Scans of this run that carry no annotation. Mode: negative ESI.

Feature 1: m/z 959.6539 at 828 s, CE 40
115.9193[100%] 158.9744[36%]

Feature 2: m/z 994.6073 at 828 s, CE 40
78.9574[50%] 89.9242[14%] 90.9222[43%] 90.9320[100%] 91.9299[75%] 93.9456[18%] 107.9249[26%] 108.9329[7%] 109.9406[17%] 146.9220[18%] 147.9207[11%] 149.9357[82%] 192.9283[31%] 193.9262[59%] 604.3421[15%] 776.6192[8%] 839.9337[8%] 888.5795[34%]

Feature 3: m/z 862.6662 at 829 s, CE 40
61.9868[100%] 78.9574[9%] 785.6599[10%]

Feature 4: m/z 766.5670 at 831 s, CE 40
115.9194[100%] 158.9746[27%]

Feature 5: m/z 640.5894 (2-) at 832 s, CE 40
96.7302[4%] 102.4426[5%] 139.4044[5%] 174.5478[4%] 200.5610[5%] 227.0945[5%] 293.2845[13%] 336.3293[33%] 352.3261[5%] 356.5264[4%] 546.5603[12%] 562.5569[6%] 594.5841[100%] 712.3805[6%] 813.7709[6%] 828.0421[5%]

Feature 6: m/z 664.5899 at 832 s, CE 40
65.2362[41%] 65.3709[45%] 68.4752[47%] 72.4093[48%] 85.5173[47%] 88.2451[52%] 111.5703[46%] 208.1308[44%] 618.5841[100%]

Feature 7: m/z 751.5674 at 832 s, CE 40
115.9193[100%] 158.9745[28%]

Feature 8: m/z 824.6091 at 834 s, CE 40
115.9193[100%] 158.9744[25%]

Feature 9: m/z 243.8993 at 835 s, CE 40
61.9868[100%] 115.9194[46%] 158.9744[9%] 197.9057[19%] 243.8999[23%]

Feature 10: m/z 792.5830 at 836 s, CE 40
115.9194[100%] 158.9746[22%]

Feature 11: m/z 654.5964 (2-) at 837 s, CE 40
351.3477[9%] 352.3484[6%] 366.3651[5%] 607.5914[6%] 608.5908[100%]

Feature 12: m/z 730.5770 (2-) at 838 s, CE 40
140.0101[5%] 196.0372[5%] 255.2331[71%] 283.2639[100%] 311.2949[15%] 464.3162[6%] 730.5771[100%]

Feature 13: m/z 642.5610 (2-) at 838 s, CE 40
141.3676[39%] 210.8372[43%] 325.9379[45%] 396.3332[39%] 413.8663[39%] 428.9311[46%] 596.5959[100%] 759.9984[54%] 781.2616[45%] 800.9719[56%] 1001.7698[50%] 1027.1774[56%] 1157.5876[50%]

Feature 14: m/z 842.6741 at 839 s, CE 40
59.0123[19%] 70.0642[4%] 71.0123[39%] 72.9918[8%] 85.0281[8%] 89.0229[29%] 101.0230[29%] 113.0231[15%] 119.0336[21%] 179.0559[8%] 237.2221[5%] 335.3339[6%] 353.3438[5%] 378.3746[17%] 634.6148[54%] 796.6690[100%]

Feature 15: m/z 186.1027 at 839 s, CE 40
61.9868[5%] 92.9941[4%] 99.9242[6%] 110.8475[2%] 115.9194[43%] 116.9943[5%] 121.9629[3%] 142.8970[6%] 145.0758[4%] 158.8921[6%] 170.0711[21%] 178.0759[2%] 186.1030[100%]

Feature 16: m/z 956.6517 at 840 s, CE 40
115.9193[100%] 158.9744[24%]

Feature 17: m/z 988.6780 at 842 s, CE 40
115.9193[100%] 158.9746[25%]

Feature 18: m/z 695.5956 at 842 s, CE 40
61.9868[100%] 115.9192[8%]

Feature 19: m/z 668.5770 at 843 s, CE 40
54.4922[83%] 75.3458[78%] 254.2277[90%] 276.2427[91%] 299.4583[79%] 366.8031[100%]

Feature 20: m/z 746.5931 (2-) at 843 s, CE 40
112.9843[100%] 127.5692[4%] 140.0517[5%] 140.6591[4%] 173.2008[4%] 283.2659[6%] 327.2357[5%] 352.5023[5%] 354.8233[5%] 426.3904[4%] 1057.6982[6%] 1461.5863[6%]

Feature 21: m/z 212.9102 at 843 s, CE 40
68.9942[5%] 118.9229[100%] 192.9902[9%] 212.9103[23%]

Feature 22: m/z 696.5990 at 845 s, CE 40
61.9868[100%] 115.9193[34%] 116.9194[8%] 158.9736[6%] 160.8228[5%] 180.1726[5%] 316.9861[6%] 393.8988[6%] 625.8973[6%]

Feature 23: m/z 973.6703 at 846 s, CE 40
115.9193[100%] 158.9744[27%]

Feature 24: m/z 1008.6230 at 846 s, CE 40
78.9575[62%] 89.9241[11%] 90.9223[42%] 90.9320[100%] 91.9299[87%] 93.9456[17%] 107.9250[30%] 109.9406[23%] 115.9192[7%] 146.9220[10%] 149.9357[83%] 167.0897[6%] 192.9285[26%] 193.9259[57%] 327.2342[8%] 618.3587[18%] 857.5430[8%] 902.5905[26%]

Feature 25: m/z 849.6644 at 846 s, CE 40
78.9575[100%] 168.0421[26%] 789.6741[4%] 799.6725[62%]

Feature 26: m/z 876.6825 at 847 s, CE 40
61.9868[100%] 78.9574[10%] 799.6720[7%] 876.6766[4%]

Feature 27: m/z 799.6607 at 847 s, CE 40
78.9575[100%] 168.0422[19%] 799.6720[45%]

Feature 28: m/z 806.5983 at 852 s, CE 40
115.9194[100%] 158.9745[25%]

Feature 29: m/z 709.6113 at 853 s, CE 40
61.9868[100%]

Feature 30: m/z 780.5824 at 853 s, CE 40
115.9193[100%] 158.9745[23%]

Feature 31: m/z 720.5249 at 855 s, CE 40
99.9244[6%] 115.9194[100%] 116.9268[7%] 464.2837[14%] 720.5313[8%]

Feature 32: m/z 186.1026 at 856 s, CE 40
61.9866[5%] 70.0596[2%] 92.9941[3%] 99.9243[4%] 115.9194[37%] 116.9942[6%] 127.8881[3%] 142.8971[5%] 145.0758[5%] 152.9037[2%] 158.8916[3%] 166.9912[4%] 170.0720[18%] 186.1029[100%]

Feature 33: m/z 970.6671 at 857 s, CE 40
115.9193[100%] 158.9744[25%]

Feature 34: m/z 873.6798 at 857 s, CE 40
61.9868[100%] 78.9575[23%] 152.9946[5%] 168.0421[5%] 813.6829[13%]

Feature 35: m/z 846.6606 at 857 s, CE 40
78.9575[100%] 168.0428[17%] 196.9830[10%] 290.0965[12%] 504.8800[12%] 547.0069[12%] 601.7466[17%] 786.6599[60%]

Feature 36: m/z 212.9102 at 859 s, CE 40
112.9841[4%] 118.9228[100%] 192.9904[8%] 212.9105[24%]

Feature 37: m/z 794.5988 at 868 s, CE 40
70.0002[5%] 101.0472[4%] 115.9193[100%] 158.0822[4%] 158.9743[26%] 655.4900[5%]

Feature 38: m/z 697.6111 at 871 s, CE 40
61.9868[100%]

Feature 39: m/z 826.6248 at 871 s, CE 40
115.9193[100%] 158.9744[28%]

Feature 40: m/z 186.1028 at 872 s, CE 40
61.9868[18%] 99.9244[11%] 100.9447[13%] 115.9193[100%] 116.9198[4%] 127.8879[6%] 170.0719[16%] 186.1028[71%]

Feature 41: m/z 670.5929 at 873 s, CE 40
54.7818[87%] 72.9989[84%] 74.8089[75%] 80.1767[82%] 126.4374[100%] 130.6293[78%] 195.9807[88%] 235.3217[88%] 291.6484[94%] 321.2730[94%]

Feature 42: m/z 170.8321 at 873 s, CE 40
60.9443[1%] 61.9869[8%] 68.9942[2%] 69.9657[2%] 88.9119[2%] 92.9942[10%] 102.9978[1%] 104.9945[11%] 120.9893[4%] 124.8938[2%] 126.8797[2%] 127.0749[2%] 142.9911[8%] 150.9990[2%] 167.8495[1%] 170.8324[100%]

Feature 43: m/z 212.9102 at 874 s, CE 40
68.9941[4%] 118.9229[100%] 212.9105[24%]

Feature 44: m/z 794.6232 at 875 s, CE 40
115.9194[100%] 155.9040[8%] 158.9741[25%] 173.0597[7%] 191.0340[12%] 204.0427[20%] 219.0660[59%] 236.1241[6%] 273.1131[6%] 293.0079[7%] 377.0676[7%] 775.4995[8%] 779.5970[54%] 794.6240[94%]

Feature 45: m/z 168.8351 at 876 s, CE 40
70.9924[2%] 74.9260[2%] 92.9943[9%] 99.9234[3%] 104.9948[4%] 120.9893[6%] 125.0591[5%] 125.0960[7%] 128.9943[5%] 138.8252[2%] 148.9847[4%] 168.8353[100%]

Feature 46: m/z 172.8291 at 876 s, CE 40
57.0329[2%] 59.0122[4%] 61.9869[11%] 83.0486[3%] 87.0070[2%] 102.9987[2%] 104.9942[9%] 111.0801[11%] 126.8896[2%] 128.8790[3%] 129.0544[4%] 132.9893[7%] 152.9957[7%] 154.9454[2%] 172.8298[100%]

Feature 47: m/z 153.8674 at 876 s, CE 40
61.9867[4%] 69.0761[2%] 69.0793[2%] 153.8676[100%]

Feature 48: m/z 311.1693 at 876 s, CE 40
183.0112[47%] 197.0261[4%] 216.0093[3%] 222.9991[3%] 242.9874[2%] 250.9957[3%] 271.0002[3%] 311.1691[100%]

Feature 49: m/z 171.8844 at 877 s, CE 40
61.9868[79%] 125.8912[100%] 171.8845[8%]

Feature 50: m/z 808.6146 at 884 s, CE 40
115.9194[100%] 116.9272[7%] 158.9742[19%]

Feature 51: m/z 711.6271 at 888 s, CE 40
61.9868[100%]

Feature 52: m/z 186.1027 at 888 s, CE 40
70.0601[3%] 92.9941[4%] 99.9245[4%] 116.9943[6%] 131.0226[3%] 142.8956[4%] 145.0762[6%] 158.8917[3%] 166.9922[3%] 170.0712[18%] 186.1028[100%]

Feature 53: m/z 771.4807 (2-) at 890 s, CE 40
152.9948[30%] 279.2328[100%] 280.2362[19%] 283.2428[13%] 327.2333[35%] 328.2366[7%] 415.2268[26%] 416.2300[5%] 463.2248[9%] 1215.7322[5%] 1216.7321[4%]

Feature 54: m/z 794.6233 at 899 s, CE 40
137.0225[5%] 191.0346[9%] 191.0706[14%] 201.0549[8%] 204.0423[20%] 218.0576[9%] 219.0661[74%] 233.0822[8%] 234.0855[6%] 248.1062[6%] 287.1273[10%] 592.5707[6%] 600.7808[5%] 606.4474[5%] 701.0720[7%] 731.3052[7%] 779.5982[63%] 794.6228[100%]

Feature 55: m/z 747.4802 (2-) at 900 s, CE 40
152.9947[18%] 279.2326[100%] 280.2364[7%] 327.2331[10%] 415.2266[19%]

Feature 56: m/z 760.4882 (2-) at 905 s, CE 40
152.9948[30%] 279.2327[100%] 280.2368[16%] 283.2433[6%] 305.2486[47%] 306.2527[7%] 327.2327[18%] 328.2362[5%] 415.2279[21%] 441.2415[5%] 463.2267[5%]

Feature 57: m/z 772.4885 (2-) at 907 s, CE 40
152.9948[56%] 279.2328[100%] 280.2355[19%] 281.2484[78%] 282.2518[18%] 283.2433[17%] 284.2454[6%] 327.2335[52%] 328.2371[13%] 329.2456[7%] 415.2252[25%] 416.2303[5%] 417.2411[14%] 463.2257[15%] 464.2258[6%] 808.8322[5%] 1217.7489[6%] 1218.7469[7%]

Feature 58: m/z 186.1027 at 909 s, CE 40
116.9943[6%] 123.8364[4%] 142.8974[6%] 145.0759[4%] 148.0250[4%] 158.8923[9%] 170.0715[18%] 186.1027[100%]

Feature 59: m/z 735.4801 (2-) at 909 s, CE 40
152.9948[15%] 279.2326[100%] 280.2369[5%] 303.2325[23%] 415.2266[18%]

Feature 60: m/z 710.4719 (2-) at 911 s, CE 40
152.9944[18%] 253.2176[40%] 279.2327[100%] 280.2369[9%] 389.2132[5%] 415.2275[16%] 1141.7177[6%]

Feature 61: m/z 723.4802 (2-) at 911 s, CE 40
152.9948[14%] 279.2326[100%] 280.2365[9%] 415.2268[18%]

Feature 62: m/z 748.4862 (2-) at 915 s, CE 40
152.9947[33%] 279.2327[100%] 280.2361[19%] 281.2484[39%] 327.2333[15%] 415.2262[20%]

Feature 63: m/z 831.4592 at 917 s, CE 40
78.9574[100%] 152.9947[33%] 279.2328[91%] 298.0168[9%] 376.8070[7%] 415.2266[28%] 695.4760[13%] 831.4611[68%]

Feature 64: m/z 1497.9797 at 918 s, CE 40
152.9947[47%] 279.2326[86%] 281.2484[24%] 327.2330[4%] 415.2266[30%] 417.2422[5%] 433.2363[9%] 463.2256[4%] 695.4675[7%] 697.4833[38%] 743.4682[35%] 745.4832[6%] 799.4946[4%] 833.4757[4%] 879.4595[4%] 1497.9825[100%]

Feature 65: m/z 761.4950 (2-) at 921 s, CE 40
152.9946[28%] 279.2326[100%] 280.2368[8%] 281.2481[8%] 283.2426[5%] 305.2511[5%] 307.2637[54%] 327.2332[19%] 415.2263[23%] 443.2578[5%] 463.2216[5%]

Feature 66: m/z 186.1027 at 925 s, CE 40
55.9790[4%] 70.0601[4%] 116.9946[7%] 142.8971[4%] 145.0762[4%] 170.0720[21%] 186.1029[100%]

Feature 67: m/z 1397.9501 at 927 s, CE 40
96.9682[4%] 152.9947[38%] 227.2014[27%] 253.2173[8%] 279.2326[53%] 281.2481[18%] 363.1958[7%] 415.2261[14%] 417.2424[4%] 433.2368[4%] 643.4355[22%] 645.4521[7%] 669.4528[3%] 671.4707[4%] 695.4675[8%] 697.4838[22%] 779.4271[3%] 1397.9497[100%]

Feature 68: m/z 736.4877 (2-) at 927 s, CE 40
135.7617[4%] 152.9949[22%] 158.1858[4%] 279.2330[100%] 280.2340[5%] 281.2487[30%] 303.2337[20%] 305.2490[18%] 354.0186[4%] 415.2269[25%] 553.5037[5%] 783.2584[5%] 918.5787[5%] 1187.9830[5%] 1403.8040[5%]

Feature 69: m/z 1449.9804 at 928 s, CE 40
152.9947[43%] 279.2325[98%] 281.2484[19%] 415.2266[27%] 433.2365[7%] 695.4677[37%] 697.4833[36%] 1449.9824[100%]

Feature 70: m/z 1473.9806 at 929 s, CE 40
152.9948[39%] 279.2326[67%] 281.2481[13%] 303.2331[4%] 305.2488[5%] 415.2265[20%] 417.2415[3%] 433.2357[5%] 695.4686[14%] 697.4833[16%] 719.4674[15%] 721.4836[15%] 1473.9811[100%]

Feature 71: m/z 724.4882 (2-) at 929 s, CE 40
152.9948[17%] 279.2326[100%] 280.2362[20%] 281.2483[41%] 282.2518[8%] 415.2266[19%] 416.2292[4%]

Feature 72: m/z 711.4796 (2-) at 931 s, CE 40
104.5408[4%] 152.9947[24%] 239.1730[6%] 253.2171[24%] 255.2330[29%] 266.4688[6%] 272.1440[5%] 279.2326[100%] 280.2371[6%] 281.2480[24%] 295.5740[5%] 415.2272[20%] 416.2278[7%] 658.5424[7%] 772.0687[6%]

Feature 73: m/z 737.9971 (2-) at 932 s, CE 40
152.9947[19%] 279.2326[100%] 280.2359[21%] 281.2472[6%] 307.2639[35%] 308.2661[8%] 415.2266[21%]

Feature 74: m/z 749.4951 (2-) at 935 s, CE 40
152.9943[25%] 279.2325[54%] 280.2368[9%] 281.2487[100%] 282.2512[9%] 283.2428[5%] 327.2336[13%] 415.2264[15%] 417.2433[14%] 463.2257[5%] 749.5003[5%] 1171.7397[5%]

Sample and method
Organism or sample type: Mus musculus
Mass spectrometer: Thermo Q Exactive Plus Orbitrap
Treatment: transverse aortic constriction
Method: negative ion mode, reversed phase C18
Material: heart
Time: 3 days post-surgery
Genotype: Fgf21 floxed control (wild type)
Sample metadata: timepoint: 3 Days
Data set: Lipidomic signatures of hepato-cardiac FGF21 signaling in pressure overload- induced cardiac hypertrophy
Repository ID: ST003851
